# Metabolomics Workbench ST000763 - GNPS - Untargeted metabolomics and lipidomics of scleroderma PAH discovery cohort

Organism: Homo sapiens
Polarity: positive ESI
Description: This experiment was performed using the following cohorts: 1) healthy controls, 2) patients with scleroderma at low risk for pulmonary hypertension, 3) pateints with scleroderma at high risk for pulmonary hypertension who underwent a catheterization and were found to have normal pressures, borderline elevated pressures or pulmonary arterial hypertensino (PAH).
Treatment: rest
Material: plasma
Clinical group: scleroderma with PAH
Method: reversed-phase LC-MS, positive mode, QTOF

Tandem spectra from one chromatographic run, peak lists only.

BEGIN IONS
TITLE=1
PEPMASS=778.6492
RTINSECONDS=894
193.015 3
209.010 3
221.048 17
237.042 4
461.294 6
473.328 28
489.321 3
491.336 3
713.569 4
725.609 11
731.583 3
743.620 98
760.645 3
761.629 13
778.656 100
END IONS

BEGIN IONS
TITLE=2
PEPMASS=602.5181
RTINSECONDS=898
88.113 41
217.123 1
385.326 1
525.224 2
537.256 2
542.862 2
555.264 2
602.516 100
END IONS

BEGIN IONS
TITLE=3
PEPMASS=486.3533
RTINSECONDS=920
59.062 3
88.113 38
102.130 2
269.104 1
399.243 4
413.267 1
427.299 1
442.074 1
486.356 100
END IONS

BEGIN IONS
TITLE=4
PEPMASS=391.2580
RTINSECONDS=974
57.073 2
71.088 3
113.133 3
149.023 100
167.034 14
261.148 3
279.159 8
END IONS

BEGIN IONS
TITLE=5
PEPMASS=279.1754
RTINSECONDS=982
54.989 2
88.113 41
98.976 92
121.029 4
149.023 100
158.012 5
158.997 43
159.033 72
173.051 3
201.046 30
205.086 11
219.018 3
219.054 19
219.090 19
END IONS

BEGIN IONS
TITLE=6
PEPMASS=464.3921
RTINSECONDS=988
74.098 100
88.113 17
102.128 4
149.024 3
341.026 2
343.014 5
377.238 3
381.208 4
391.289 2
417.325 3
431.071 2
447.114 8
447.353 3
END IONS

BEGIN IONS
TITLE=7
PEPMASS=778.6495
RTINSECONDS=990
116.144 2
193.016 3
209.011 2
221.048 19
237.042 4
461.293 7
473.329 30
489.324 3
491.338 3
701.577 3
713.573 3
725.610 11
731.588 3
743.621 100
760.649 4
761.628 15
778.658 99
END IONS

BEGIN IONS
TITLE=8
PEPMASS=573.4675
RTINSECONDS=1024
59.064 19
88.113 2
102.131 1
182.171 1
183.172 1
253.984 1
355.284 1
356.287 1
384.328 1
412.348 2
414.269 1
415.277 1
437.225 3
513.177 1
513.232 1
522.292 1
538.334 2
573.466 100
END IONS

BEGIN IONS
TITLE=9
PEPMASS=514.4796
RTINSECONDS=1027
88.113 86
116.146 2
301.140 2
413.265 65
429.239 4
479.316 2
514.481 100
END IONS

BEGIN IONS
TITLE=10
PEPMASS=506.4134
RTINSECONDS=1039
88.113 21
102.129 5
116.144 100
506.419 49
END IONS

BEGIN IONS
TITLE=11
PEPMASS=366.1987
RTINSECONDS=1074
84.083 2
88.113 38
164.921 2
195.114 3
201.047 11
223.108 6
240.162 3
279.093 100
282.146 2
282.188 4
283.179 4
283.214 2
296.911 2
324.208 3
331.955 3
348.987 3
366.201 45
END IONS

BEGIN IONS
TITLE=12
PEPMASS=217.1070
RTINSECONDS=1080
88.112 4
97.997 2
98.977 21
111.043 3
115.963 3
118.082 2
133.980 2
155.072 6
157.015 8
157.975 2
158.011 10
158.990 2
173.079 7
175.982 3
200.099 5
200.145 2
202.150 2
217.106 100
END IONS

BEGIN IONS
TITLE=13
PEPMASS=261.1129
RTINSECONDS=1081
88.115 9
98.976 100
99.980 30
140.002 25
140.963 6
141.004 24
141.040 8
158.996 20
159.031 34
160.003 14
160.036 29
191.082 7
200.978 9
201.025 7
201.064 16
220.098 10
226.182 7
244.148 9
END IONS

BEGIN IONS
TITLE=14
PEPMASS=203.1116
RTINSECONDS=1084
83.000 100
101.009 73
101.956 5
125.025 6
128.949 7
143.015 16
143.033 13
143.055 97
155.085 7
159.088 7
161.066 5
161.091 12
161.967 6
173.108 23
185.081 8
186.124 8
187.119 9
203.110 47
END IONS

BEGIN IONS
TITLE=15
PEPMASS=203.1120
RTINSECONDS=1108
82.999 100
84.001 3
101.009 71
101.950 7
102.093 3
102.129 3
125.027 3
128.954 4
142.977 4
143.019 23
143.055 83
161.067 3
161.095 5
161.966 6
173.107 11
186.112 8
188.132 5
203.112 39
END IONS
